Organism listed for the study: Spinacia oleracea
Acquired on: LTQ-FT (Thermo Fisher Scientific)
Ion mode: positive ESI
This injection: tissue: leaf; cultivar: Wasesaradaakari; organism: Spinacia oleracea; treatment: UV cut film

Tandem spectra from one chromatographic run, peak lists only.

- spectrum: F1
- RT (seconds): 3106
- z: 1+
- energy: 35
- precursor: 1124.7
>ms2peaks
#1 1066.6:100.0
#2 1065.5:55.8
#3 1106.6:24.6
#4 1105.6:12.9
#5 995.5:8.2
#6 1038.5:5.8
#7 1067.6:5.5
#8 994.5:4.8
#9 1096.6:3.3
#10 864.4:3.2
#11 1037.6:2.7
#12 863.5:2.7
#13 949.5:2.6
#14 1062.7:2.4
#15 899.6:2.0

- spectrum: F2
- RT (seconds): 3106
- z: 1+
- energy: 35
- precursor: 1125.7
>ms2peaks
#1 1067.5:100.0
#2 1066.6:60.0
#3 1107.6:28.3
#4 1106.6:15.3
#5 996.5:8.9
#6 1039.6:7.3
#7 1065.7:6.3
#8 995.5:6.0
#9 1068.5:4.3
#10 1097.6:3.6
#11 865.5:3.3
#12 1038.7:2.6
#13 950.7:2.5
#14 1063.6:2.5
#15 1096.6:2.3
#16 864.5:2.2
#17 1108.5:2.2

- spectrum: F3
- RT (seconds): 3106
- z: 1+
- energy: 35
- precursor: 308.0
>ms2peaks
#1 280.0:100.0
#2 244.1:89.6
#3 266.0:41.7
#4 202.1:31.2
#5 245.2:13.6
#6 175.0:9.8
#7 209.1:9.1
#8 208.1:8.2
#9 180.1:3.5
#10 237.9:2.6
#11 223.0:2.4

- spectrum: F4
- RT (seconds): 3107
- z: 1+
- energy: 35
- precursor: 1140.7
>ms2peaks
#1 1082.5:100.0
#2 1081.6:75.9
#3 1122.5:43.4
#4 1121.5:22.9
#5 1083.5:7.6
#6 1054.6:6.2
#7 1011.5:5.1
#8 1010.5:4.6
#9 1112.5:3.2
#10 1123.5:2.7
#11 1053.6:2.7
#12 880.4:2.5
#13 915.3:2.2

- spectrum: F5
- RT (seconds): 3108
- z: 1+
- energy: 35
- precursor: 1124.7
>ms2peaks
#1 1066.5:100.0
#2 1065.5:85.5
#3 1106.6:25.3
#4 1105.6:20.6
#5 994.5:8.3
#6 995.6:8.3
#7 1038.5:5.8
#8 1067.6:5.5
#9 1037.5:4.8
#10 863.5:4.2
#11 864.4:3.8
#12 1096.6:3.1
#13 949.5:2.8
#14 1095.6:2.7
#15 898.4:2.3
#16 948.5:2.1

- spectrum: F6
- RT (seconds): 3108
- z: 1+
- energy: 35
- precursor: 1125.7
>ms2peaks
#1 1067.5:100.0
#2 1107.6:26.0
#3 1066.5:21.6
#4 996.6:6.2
#5 1039.6:5.4
#6 1106.7:5.0
#7 1068.6:4.5
#8 1097.6:3.8
#9 865.6:2.9
#10 995.7:2.6
#11 950.5:2.6
#12 864.6:2.5
#13 900.5:2.1

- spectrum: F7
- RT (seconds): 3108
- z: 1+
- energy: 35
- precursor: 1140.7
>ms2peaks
#1 1082.5:100.0
#2 1081.6:66.4
#3 1122.5:39.0
#4 1121.6:24.0
#5 1011.6:5.3
#6 1054.6:4.7
#7 1083.5:4.6
#8 1053.6:3.8
#9 1010.5:3.5
#10 1112.6:2.5

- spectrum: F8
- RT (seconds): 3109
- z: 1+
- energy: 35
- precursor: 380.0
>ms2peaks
#1 312.0:100.0
#2 311.2:43.9
#3 310.2:12.2

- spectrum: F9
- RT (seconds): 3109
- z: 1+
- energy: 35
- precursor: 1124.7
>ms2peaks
#1 1066.5:100.0
#2 1065.7:32.7
#3 1106.6:25.3
#4 1067.5:9.7
#5 1105.9:7.7
#6 995.5:7.4
#7 1038.6:5.6
#8 1096.7:4.1
#9 864.5:2.9
#10 994.7:2.8
#11 1107.5:2.7
#12 1062.7:2.3

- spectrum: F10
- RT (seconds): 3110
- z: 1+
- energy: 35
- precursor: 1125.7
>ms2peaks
#1 1067.6:100.0
#2 1066.8:38.2
#3 1107.6:30.3
#4 996.5:8.3
#5 1106.7:6.0
#6 1039.6:5.4
#7 1065.9:4.8
#8 1068.5:4.6
#9 1097.7:4.2
#10 1063.7:2.9
#11 995.6:2.7
#12 865.6:2.7
#13 864.5:2.4

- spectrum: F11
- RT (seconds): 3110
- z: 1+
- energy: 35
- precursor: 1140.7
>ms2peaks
#1 1082.5:100.0
#2 1081.6:55.1
#3 1122.5:39.3
#4 1121.6:17.8
#5 1011.5:5.3
#6 1054.6:5.1
#7 1083.6:4.2
#8 1010.4:3.0
#9 1112.6:3.0
#10 1053.5:2.2

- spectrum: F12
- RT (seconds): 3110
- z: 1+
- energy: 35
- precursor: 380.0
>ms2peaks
#1 312.0:100.0
#2 311.2:37.2
#3 310.1:7.4
